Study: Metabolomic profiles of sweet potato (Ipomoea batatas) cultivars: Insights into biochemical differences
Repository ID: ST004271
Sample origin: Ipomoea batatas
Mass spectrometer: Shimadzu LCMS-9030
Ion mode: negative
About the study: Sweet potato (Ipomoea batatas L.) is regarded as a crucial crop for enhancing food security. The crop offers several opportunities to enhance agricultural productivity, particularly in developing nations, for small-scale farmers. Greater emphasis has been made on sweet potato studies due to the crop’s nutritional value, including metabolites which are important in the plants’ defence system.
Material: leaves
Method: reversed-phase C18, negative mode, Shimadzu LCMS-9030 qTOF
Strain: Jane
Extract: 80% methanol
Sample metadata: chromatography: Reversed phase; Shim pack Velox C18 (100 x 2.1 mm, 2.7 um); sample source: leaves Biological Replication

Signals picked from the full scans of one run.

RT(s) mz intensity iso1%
410 577.7454 3.9e3 -
411 577.3694 1.6e4 -
411 577.4269 9.4e3 -
411 577.4556 9.4e3 -
411 553.2702 7.1e3 34
411 577.5800 4.9e3 89
411 578.8223 4.2e3 -
411 578.0266 3.8e3 -
411 579.0539 4.3e3 104
411 578.2734 2.7e5 -
411 577.4870 5.5e3 -
411 577.1368 2.8e4 -
411 577.8649 4.3e3 128
412 578.9891 3.9e3 -
412 577.2032 7.4e3 -
412 677.1956 5.4e3 -
412 578.7898 3.5e3 -
412 578.9604 4.3e3 -
412 503.2425 5.2e3 -
412 576.2036 4.8e3 -
412 579.9119 4.2e3 -
413 574.1889 4.1e3 -
413 699.3824 2.6e4 35
413 785.3292 4.7e3 57
413 653.3767 3.8e3 -
413 474.2634 4.4e4 26
413 476.2787 3.8e4 26
414 529.3030 1.5e4 32
414 577.9413 3.6e3 -
414 577.1311 1.9e4 -
414 577.1943 9.9e3 -
414 577.8300 3.7e3 -
417 551.3000 4.8e3 -
417 593.2744 7.3e4 31
417 561.3291 4.0e4 -
417 505.2579 9.8e3 -
418 661.2627 3.6e3 -
420 431.2210 3.9e4 23
420 504.3105 1.5e4 -
421 443.2211 2.7e4 25
